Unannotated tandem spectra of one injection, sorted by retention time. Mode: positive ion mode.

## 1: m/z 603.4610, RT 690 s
603.461(999)
601.443(601)
600.468(34)
375.244(46)
374.243(30)
373.232(129)
351.240(39)
347.214(20)
313.276(24)
305.210(22)
292.199(22)
291.194(19)
235.131(25)
223.129(21)

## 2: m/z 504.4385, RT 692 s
504.438(999)
502.246(53)
473.149(53)
440.402(54)
435.375(61)
338.343(54)
333.063(69)
321.202(62)
298.708(51)
290.995(58)
256.310(53)
186.147(93)
184.883(55)
168.016(54)

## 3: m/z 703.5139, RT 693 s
703.509(999)
701.543(77)
701.440(52)
700.457(25)
684.528(23)
683.547(24)
634.443(37)
633.436(37)
618.474(24)
524.717(22)
498.915(23)
447.256(31)
361.227(34)
66.945(22)

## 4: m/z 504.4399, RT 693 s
504.438(999)
502.421(55)
502.330(97)
502.112(60)
493.290(65)
323.797(62)
320.862(59)
293.104(55)
276.722(66)
265.055(64)
251.119(62)
186.152(54)
136.141(69)
105.067(71)

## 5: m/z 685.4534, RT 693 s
683.518(92)
682.507(77)
621.499(72)
620.491(133)
619.483(342)
618.475(586)
617.473(999)
614.447(67)
416.368(81)
403.247(69)
363.243(86)
361.232(134)
263.159(99)
226.946(66)

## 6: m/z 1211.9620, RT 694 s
620.498(94)
619.486(226)
618.477(407)
617.473(999)
614.368(45)
581.224(50)
574.660(40)
558.153(37)
362.936(44)
361.223(39)
258.150(43)
249.148(38)
233.081(37)
226.955(56)

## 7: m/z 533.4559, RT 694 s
533.453(999)
531.480(76)
531.400(72)
530.458(46)
530.401(67)
528.421(40)
469.377(39)
278.277(43)
253.109(46)
252.170(62)
251.153(41)
246.108(45)
191.107(91)
151.103(37)

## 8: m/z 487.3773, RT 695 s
487.375(999)
485.344(182)
446.340(85)
416.390(168)
363.251(105)
261.168(113)
259.174(249)
235.167(81)
213.067(93)
191.142(93)
190.091(97)
173.137(99)
167.069(95)
109.100(95)

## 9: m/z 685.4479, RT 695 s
683.538(136)
683.489(149)
682.485(231)
681.507(147)
620.503(355)
619.490(638)
618.475(240)
617.470(999)
435.077(115)
430.210(140)
416.380(102)
403.253(151)
363.256(192)
361.237(151)

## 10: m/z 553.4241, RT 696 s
553.419(482)
551.640(35)
550.620(45)
326.216(415)
325.214(999)
301.210(44)
191.141(42)

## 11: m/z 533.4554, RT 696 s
533.452(999)
531.518(92)
531.455(65)
531.394(70)
531.358(70)
531.321(64)
530.447(104)
529.423(60)
523.232(61)
501.356(102)
282.282(75)
251.162(60)
226.950(66)
191.099(76)

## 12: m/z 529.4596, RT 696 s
529.456(999)
527.480(155)
527.422(111)
527.380(111)
381.188(119)
380.260(106)
301.215(164)
280.016(102)
253.106(172)
251.162(654)
235.167(96)
226.951(106)
219.198(109)
155.095(119)

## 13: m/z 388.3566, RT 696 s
388.355(999)
386.245(92)
386.174(94)
385.304(62)
360.933(80)
349.917(111)
284.150(72)
283.156(92)
177.090(76)
92.023(86)

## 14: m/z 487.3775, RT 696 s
487.370(999)
485.804(105)
485.506(101)
485.362(204)
453.144(103)
445.420(121)
403.235(105)
317.135(133)
259.169(305)
211.054(96)
192.964(99)
128.058(101)
122.089(99)
118.122(117)

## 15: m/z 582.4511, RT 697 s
582.448(999)
580.476(69)
579.520(87)
579.487(83)
327.213(193)
327.154(52)
326.208(768)
308.197(86)
303.107(87)
296.278(55)
284.789(51)
242.924(54)
221.222(67)
185.895(51)

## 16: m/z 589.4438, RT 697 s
589.438(999)
587.420(363)
586.458(116)
365.262(89)
362.235(106)
361.230(357)
355.134(81)
343.220(124)
328.070(89)
317.210(83)
297.156(75)
165.163(83)
143.906(81)
107.091(77)

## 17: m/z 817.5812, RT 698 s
817.583(999)
815.561(268)
814.562(283)
813.572(200)
537.404(122)
537.288(161)
535.274(368)
494.566(115)
417.247(131)
273.191(118)
226.949(233)
219.063(115)
193.119(124)
147.118(118)

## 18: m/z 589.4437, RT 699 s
589.445(999)
587.424(500)
586.429(99)
362.234(123)
361.235(196)
359.224(90)
343.228(120)
333.215(77)
328.915(73)
320.865(120)
315.198(77)
199.129(79)
144.085(72)
111.117(89)

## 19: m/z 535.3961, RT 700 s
535.396(327)
533.557(71)
533.456(999)
533.374(93)
532.427(82)
531.430(56)
501.361(62)
475.927(61)
409.170(54)
355.222(54)
347.251(55)
343.682(62)
201.863(65)
162.997(54)

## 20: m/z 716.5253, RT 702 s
716.527(999)
713.526(248)
681.944(127)
646.540(136)
583.423(190)
489.314(221)
488.318(559)
487.144(127)
349.189(118)
280.723(132)
256.170(221)
239.147(300)
195.063(118)
158.966(141)

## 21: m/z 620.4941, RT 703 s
620.491(160)
618.475(676)
617.471(999)
616.458(54)
391.279(36)
363.254(53)
362.240(39)
361.231(63)

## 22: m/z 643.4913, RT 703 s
643.487(999)
641.472(427)
641.379(92)
640.496(92)
451.844(90)
403.254(90)
391.267(101)
387.244(118)
385.237(113)
364.251(116)
363.252(254)
361.233(101)
228.955(90)
226.958(92)

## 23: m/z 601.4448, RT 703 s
601.441(999)
599.465(118)
599.408(99)
433.285(75)
420.790(71)
416.255(72)
392.051(74)
371.260(70)
362.930(71)
347.208(103)
313.315(68)
274.188(83)
226.949(68)
205.194(75)

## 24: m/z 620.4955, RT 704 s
620.489(253)
618.477(470)
617.472(999)
616.460(58)
391.274(34)
363.252(70)
362.234(38)
361.236(99)
340.356(39)
263.164(46)
249.145(45)

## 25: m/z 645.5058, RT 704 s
645.502(999)
643.488(511)
643.386(77)
642.476(120)
642.417(58)
641.471(75)
580.352(58)
439.145(58)
389.272(81)
387.252(68)
364.259(102)
363.253(80)
179.063(57)
178.098(58)

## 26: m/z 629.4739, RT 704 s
629.474(999)
627.456(521)
626.478(137)
599.406(167)
532.566(135)
516.249(135)
375.241(143)
337.239(170)
326.748(165)
326.238(151)
292.175(162)
263.166(230)
226.951(228)
147.120(156)

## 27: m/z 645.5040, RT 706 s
645.506(999)
643.489(947)
642.475(394)
641.486(192)
581.403(133)
559.474(115)
477.441(111)
407.274(167)
389.260(267)
387.256(206)
364.261(119)
363.253(175)
279.160(167)
115.107(110)

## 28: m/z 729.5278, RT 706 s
729.525(999)
727.635(92)
727.543(78)
727.484(57)
721.346(54)
687.436(70)
687.426(58)
686.439(265)
685.429(342)
357.204(64)
252.977(52)
163.039(53)
123.092(54)
119.087(53)

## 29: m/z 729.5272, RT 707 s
729.526(999)
727.570(201)
727.526(110)
726.524(149)
725.543(101)
702.005(93)
688.445(113)
687.442(486)
686.440(750)
685.435(982)
273.182(172)
207.141(101)
163.115(98)
158.967(94)

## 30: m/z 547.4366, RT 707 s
547.436(999)
545.461(196)
545.367(255)
507.418(100)
480.179(88)
465.407(96)
393.295(88)
388.243(96)
341.183(100)
320.228(251)
319.222(305)
307.188(98)
273.183(151)
238.220(88)

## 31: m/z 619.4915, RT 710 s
619.490(999)
617.475(236)
616.464(42)
391.274(10)
364.255(30)
363.251(120)
362.237(11)
361.234(40)
359.220(10)
345.241(10)
344.231(11)
263.163(15)
250.151(19)
249.146(48)

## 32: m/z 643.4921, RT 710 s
643.489(999)
641.473(92)
640.481(51)
507.408(35)
390.272(38)
389.265(74)
387.247(116)
385.236(35)
362.235(56)
361.238(172)
291.193(72)
289.169(60)
282.969(37)
249.140(47)

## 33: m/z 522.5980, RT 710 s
522.597(999)
520.575(27)
480.495(16)
460.252(16)
439.026(16)
402.118(16)
356.926(16)
297.184(17)
284.309(16)
270.317(16)
268.289(15)
193.933(16)
131.159(16)
117.022(16)

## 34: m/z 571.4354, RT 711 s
571.433(999)
569.495(37)
569.461(17)
569.414(29)
527.850(11)
485.226(11)
465.570(12)
460.304(12)
459.306(19)
316.183(15)
291.191(14)
280.936(11)
278.229(16)
267.107(11)

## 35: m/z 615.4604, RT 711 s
615.457(999)
601.466(38)
531.396(46)
391.275(38)
387.269(38)
364.252(43)
363.249(396)
362.993(35)
361.233(137)
359.218(50)
345.237(78)
279.159(35)
263.161(36)
249.147(137)

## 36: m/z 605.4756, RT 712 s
605.472(999)
603.901(126)
603.452(638)
603.401(501)
602.451(173)
508.542(166)
506.577(126)
399.321(137)
353.254(126)
347.223(122)
322.259(124)
227.199(124)
181.125(120)
137.125(124)

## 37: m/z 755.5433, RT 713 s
755.537(999)
753.622(51)
753.556(87)
752.686(53)
712.370(58)
686.488(107)
686.437(70)
685.457(107)
619.483(133)
617.450(50)
399.321(72)
317.167(46)
233.160(47)
105.069(51)

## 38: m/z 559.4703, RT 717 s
559.465(999)
557.471(637)
556.467(868)
472.341(104)
471.018(113)
466.739(118)
392.849(100)
362.705(115)
352.895(102)
329.232(104)
226.954(104)
158.964(107)
156.995(118)
141.869(109)

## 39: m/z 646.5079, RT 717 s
646.506(723)
644.492(536)
644.362(106)
643.484(999)
643.319(94)
409.155(122)
389.261(163)
387.241(130)
362.240(130)
361.235(151)
279.001(93)
235.129(113)
197.934(89)
149.109(89)

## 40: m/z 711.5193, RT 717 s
711.516(999)
709.555(91)
709.488(188)
645.501(83)
644.504(83)
643.485(87)
575.133(116)
570.261(79)
549.479(94)
409.162(143)
196.126(76)
135.092(75)
130.160(101)
126.096(77)

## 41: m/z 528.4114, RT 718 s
528.409(999)
503.340(61)
481.236(83)
476.263(69)
476.042(58)
415.273(58)
395.365(61)
354.943(61)
301.210(126)
257.096(58)
254.105(59)
252.167(65)
217.120(69)
90.979(71)

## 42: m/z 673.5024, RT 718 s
673.503(999)
671.498(239)
670.513(232)
670.474(77)
669.502(110)
610.493(73)
609.438(150)
605.469(89)
497.317(74)
492.416(68)
408.186(71)
296.292(68)
268.974(71)
156.018(71)

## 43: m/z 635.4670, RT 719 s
635.466(999)
633.493(135)
633.450(229)
632.488(195)
587.475(110)
533.421(97)
405.266(115)
362.929(168)
330.255(91)
289.216(91)
279.160(181)
226.951(218)
158.965(274)
151.069(96)

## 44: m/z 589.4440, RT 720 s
589.442(999)
587.510(140)
587.452(191)
586.530(148)
583.026(107)
548.338(107)
540.583(101)
523.456(105)
505.804(132)
407.294(107)
312.151(99)
311.147(542)
308.183(101)
226.954(103)

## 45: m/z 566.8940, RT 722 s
564.441(478)
563.426(543)
430.919(999)
363.928(391)
362.934(449)
325.210(615)
311.246(355)
294.938(463)
287.198(637)
276.220(369)
255.810(369)
226.952(999)
159.107(470)
158.966(579)

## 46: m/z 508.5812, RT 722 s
508.582(999)
506.550(34)
506.350(32)
502.240(22)
493.580(22)
371.162(43)
354.367(22)
310.312(24)
284.294(47)
270.317(52)
268.298(23)
256.305(24)
256.265(116)
242.302(27)

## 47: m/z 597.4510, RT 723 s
597.451(999)
595.451(165)
594.481(78)
594.466(58)
594.450(65)
533.404(116)
338.178(75)
327.214(89)
326.210(148)
325.223(72)
323.258(54)
226.949(62)
195.091(54)
147.053(66)

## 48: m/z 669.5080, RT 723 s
669.504(807)
667.492(999)
665.016(82)
603.106(78)
531.384(81)
413.265(162)
411.193(92)
277.134(82)
221.155(84)
219.100(77)
180.072(80)
173.096(92)
165.125(82)
131.084(78)

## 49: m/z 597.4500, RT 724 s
597.453(999)
595.465(91)
595.432(104)
595.381(73)
594.458(141)
593.371(56)
562.396(62)
561.424(58)
492.417(56)
371.269(61)
367.227(67)
362.919(58)
343.223(124)
166.938(58)

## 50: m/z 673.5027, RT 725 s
673.502(999)
671.510(43)
670.516(21)
670.460(17)
596.040(13)
547.366(28)
479.200(14)
449.285(15)
443.340(14)
423.282(14)
409.312(13)
389.261(16)
249.156(14)
188.099(14)

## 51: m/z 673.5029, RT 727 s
673.499(999)
671.784(19)
671.521(55)
670.503(30)
653.530(15)
630.375(13)
629.370(43)
609.490(16)
588.386(13)
547.348(17)
445.307(16)
337.235(18)
279.164(14)
226.951(20)

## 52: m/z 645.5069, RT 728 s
645.502(999)
643.566(36)
643.485(247)
643.423(46)
642.487(65)
392.289(36)
390.274(52)
389.271(65)
387.250(50)
365.255(35)
364.252(72)
363.250(42)
361.233(78)
273.176(42)

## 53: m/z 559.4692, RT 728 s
559.467(999)
557.456(298)
529.976(94)
444.362(87)
436.268(103)
425.148(90)
406.876(92)
381.282(90)
333.285(92)
314.197(92)
286.949(83)
204.858(90)
135.001(87)
123.043(87)

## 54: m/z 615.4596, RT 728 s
615.460(999)
613.471(365)
612.487(185)
603.974(156)
409.159(153)
380.963(143)
364.255(259)
363.252(724)
361.236(272)
359.217(164)
323.192(156)
249.146(264)
226.956(188)
177.159(137)

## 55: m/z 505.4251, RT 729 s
505.422(999)
503.485(255)
503.404(243)
502.516(226)
439.137(222)
405.825(230)
388.854(271)
302.213(230)
280.229(201)
270.307(206)
256.296(300)
251.173(206)
242.890(206)
113.132(201)

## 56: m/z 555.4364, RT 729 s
553.419(923)
494.976(544)
416.278(607)
331.262(619)
325.213(999)
307.697(531)
299.197(544)
283.168(544)
279.247(632)
273.185(796)
251.207(657)
243.305(607)
203.178(607)
155.809(531)

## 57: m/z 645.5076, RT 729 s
645.506(999)
643.490(96)
643.398(19)
642.933(23)
642.555(29)
642.475(38)
468.353(20)
397.323(25)
389.266(64)
363.252(60)
362.232(21)
361.236(53)
277.182(31)
263.160(33)

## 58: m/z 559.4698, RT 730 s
559.470(999)
557.524(61)
557.459(96)
556.544(92)
556.451(102)
556.364(68)
494.117(52)
427.159(52)
334.240(74)
333.234(144)
311.262(59)
299.224(50)
222.143(53)
152.110(58)

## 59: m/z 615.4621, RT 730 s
615.461(999)
613.514(284)
613.478(258)
597.448(151)
409.184(189)
409.153(319)
363.249(215)
361.236(442)
359.224(166)
286.150(140)
273.176(294)
247.825(151)
203.811(151)
158.971(186)

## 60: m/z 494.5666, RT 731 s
494.566(999)
492.850(21)
477.807(19)
476.529(33)
392.325(19)
389.841(20)
342.166(18)
271.325(18)
270.315(30)
254.293(18)
254.144(19)
226.951(101)
158.964(31)
107.964(19)

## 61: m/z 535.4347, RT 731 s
535.433(999)
533.449(333)
532.825(84)
532.477(150)
532.447(87)
532.345(133)
512.302(69)
484.806(84)
305.225(66)
285.295(105)
284.288(133)
236.155(78)
144.080(65)
114.123(75)

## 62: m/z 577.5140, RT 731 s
577.514(999)
575.478(253)
574.457(120)
508.142(84)
440.872(79)
440.166(76)
429.339(84)
410.172(77)
371.159(112)
325.214(94)
323.202(209)
273.190(82)
255.132(87)
226.939(97)

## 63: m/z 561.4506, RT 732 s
561.448(999)
559.561(98)
559.469(640)
559.383(104)
558.554(136)
551.124(49)
433.340(43)
420.180(46)
410.147(43)
335.247(56)
334.318(48)
334.246(101)
333.243(149)
263.173(44)

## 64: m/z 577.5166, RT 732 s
577.516(999)
575.491(342)
574.469(198)
574.397(127)
569.331(75)
500.042(75)
326.206(81)
325.203(95)
323.200(153)
301.215(117)
235.100(95)
159.114(77)
149.138(77)
118.131(81)

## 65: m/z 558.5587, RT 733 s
558.562(999)
556.471(403)
555.853(214)
555.430(621)
491.053(210)
411.289(218)
335.247(231)
334.241(432)
333.240(445)
332.966(210)
332.269(248)
307.876(256)
301.219(239)
146.113(210)

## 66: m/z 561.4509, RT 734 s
561.449(978)
559.550(121)
559.467(999)
559.385(70)
558.559(210)
496.572(60)
462.710(46)
334.238(82)
333.237(196)
331.270(50)
304.943(44)
230.829(47)
226.949(47)
157.084(54)

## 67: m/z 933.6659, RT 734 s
933.660(999)
931.686(126)
931.597(119)
929.706(84)
869.522(105)
861.687(81)
566.939(92)
458.839(94)
401.312(80)
315.133(81)
294.944(107)
226.950(137)
217.080(89)
203.184(78)

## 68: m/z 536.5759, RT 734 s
536.573(999)
534.464(108)
533.448(142)
532.405(70)
487.197(72)
467.380(73)
400.264(86)
389.479(76)
311.195(73)
284.291(250)
275.172(77)
163.141(70)
121.104(86)
119.916(80)

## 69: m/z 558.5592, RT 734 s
558.557(999)
556.440(293)
556.106(128)
555.433(151)
555.346(121)
524.276(151)
522.382(123)
497.042(131)
475.213(136)
437.205(128)
334.238(121)
333.238(555)
302.214(154)
265.843(126)

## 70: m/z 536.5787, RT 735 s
536.574(999)
534.801(89)
533.414(98)
533.324(68)
521.778(76)
514.114(70)
484.468(68)
477.881(68)
451.029(76)
309.113(77)
284.293(209)
256.118(101)
173.132(95)
130.162(87)

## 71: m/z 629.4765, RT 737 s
629.471(999)
627.503(62)
626.509(51)
625.493(80)
598.904(52)
598.407(56)
532.377(51)
493.746(53)
391.241(126)
330.240(53)
325.203(71)
320.233(50)
223.130(50)
118.077(48)

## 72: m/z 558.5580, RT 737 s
558.556(999)
556.464(298)
555.446(404)
555.331(231)
554.862(338)
430.919(249)
362.932(222)
349.675(249)
335.188(218)
333.240(280)
331.268(222)
314.800(302)
294.947(338)
263.996(213)

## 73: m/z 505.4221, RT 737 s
505.416(614)
503.447(901)
503.405(999)
503.331(459)
502.499(614)
502.416(393)
356.703(377)
273.168(369)
270.312(631)
256.262(565)
235.146(385)
226.960(475)
224.128(950)
105.096(442)

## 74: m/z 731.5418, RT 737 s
731.537(999)
729.595(86)
729.509(183)
687.446(72)
686.422(147)
662.488(63)
661.508(55)
501.399(59)
474.278(72)
430.901(82)
417.084(62)
402.241(59)
325.217(56)
226.953(134)

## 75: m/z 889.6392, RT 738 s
889.637(999)
887.561(102)
886.699(68)
885.713(43)
885.581(31)
620.502(31)
609.270(98)
591.260(91)
559.220(44)
558.268(28)
531.242(42)
429.240(29)
332.262(28)
125.130(29)

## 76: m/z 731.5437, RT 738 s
731.544(999)
729.593(49)
729.539(133)
729.454(55)
728.629(46)
687.451(66)
686.438(80)
664.469(45)
662.458(62)
614.341(47)
299.202(52)
275.129(49)
263.179(48)
146.120(48)

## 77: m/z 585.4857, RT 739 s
585.484(999)
583.482(145)
573.424(87)
568.203(72)
515.426(147)
414.238(59)
327.225(92)
326.221(77)
311.299(65)
303.191(61)
273.176(62)
242.930(62)
168.979(57)
165.084(56)

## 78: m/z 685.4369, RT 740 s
685.437(999)
683.653(59)
683.541(68)
627.635(46)
620.495(62)
619.485(50)
617.458(41)
588.428(43)
555.387(50)
549.320(53)
476.075(48)
430.212(88)
324.022(43)
134.824(43)

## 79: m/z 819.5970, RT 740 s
819.598(999)
817.661(146)
817.570(141)
816.621(73)
734.122(73)
729.761(66)
620.310(84)
619.296(93)
588.284(68)
586.388(66)
560.260(75)
559.276(153)
341.174(98)
226.951(109)

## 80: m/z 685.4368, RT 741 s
685.432(999)
683.528(175)
682.534(112)
642.376(85)
604.338(94)
576.232(86)
549.311(140)
463.301(88)
432.201(88)
430.214(158)
409.168(95)
223.138(95)
216.889(85)
158.963(137)

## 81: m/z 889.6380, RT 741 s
889.634(999)
887.564(715)
870.559(185)
610.272(201)
609.273(273)
608.260(158)
592.254(214)
591.255(400)
581.256(131)
550.247(120)
549.255(126)
532.223(125)
503.251(123)
473.223(118)

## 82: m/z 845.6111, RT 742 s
845.612(999)
843.643(54)
843.581(59)
843.497(53)
830.738(40)
735.608(40)
624.486(43)
562.257(44)
503.240(57)
445.064(49)
436.269(43)
409.236(42)
320.227(46)
254.102(48)

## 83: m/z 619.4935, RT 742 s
619.490(999)
617.470(247)
588.462(68)
549.326(63)
413.327(62)
394.063(62)
388.889(58)
363.245(78)
361.238(86)
264.179(57)
249.141(71)
181.087(59)
130.159(63)
60.890(60)

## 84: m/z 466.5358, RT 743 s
466.534(999)
464.512(103)
464.401(117)
463.407(73)
463.227(79)
463.021(73)
457.671(70)
408.435(68)
397.218(91)
358.389(75)
329.267(75)
301.203(77)
173.131(66)
149.133(68)

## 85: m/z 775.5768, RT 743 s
773.597(574)
773.548(999)
637.460(553)
574.097(553)
525.738(637)
508.580(701)
492.300(637)
291.188(595)
273.174(553)
271.158(691)
254.927(595)
223.130(531)
193.124(553)
185.897(553)

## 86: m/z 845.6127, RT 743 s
845.612(999)
843.652(14)
843.544(26)
842.684(14)
842.614(19)
841.695(24)
841.672(18)
798.560(15)
780.931(18)
747.569(16)
632.878(16)
545.313(14)
309.279(22)
132.986(14)

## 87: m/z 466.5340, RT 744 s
466.534(999)
464.548(118)
463.507(91)
460.047(108)
449.289(97)
399.106(91)
398.283(100)
383.333(89)
350.380(122)
243.297(87)
242.283(89)
217.071(91)
214.247(91)
158.965(176)

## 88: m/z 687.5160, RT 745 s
687.516(999)
685.540(44)
685.436(247)
684.520(34)
624.776(20)
575.432(29)
549.307(21)
459.316(20)
430.212(20)
361.235(21)
270.111(20)
267.165(20)
193.116(20)
156.135(20)

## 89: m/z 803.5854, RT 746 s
803.574(466)
801.594(999)
800.577(104)
800.415(93)
690.686(91)
494.365(99)
425.125(95)
377.220(101)
313.273(121)
252.135(97)
249.158(106)
226.951(280)
169.102(101)
158.962(144)

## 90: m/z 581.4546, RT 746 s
581.449(358)
579.432(74)
578.412(65)
378.895(42)
327.225(64)
326.215(329)
325.267(69)
325.211(999)
295.206(43)
253.822(45)
161.128(45)
159.113(42)
126.138(44)
119.084(45)

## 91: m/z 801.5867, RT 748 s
801.580(999)
799.590(26)
796.050(23)
698.621(23)
607.103(21)
547.358(20)
498.903(41)
441.178(23)
311.925(20)
310.281(30)
264.130(32)
263.125(28)
205.079(32)
166.082(21)

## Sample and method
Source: Cyanobacteria
Instrument: maXis
Sample: method: maXis instrument
Title: Cyanobacterial collection Plate31
MassIVE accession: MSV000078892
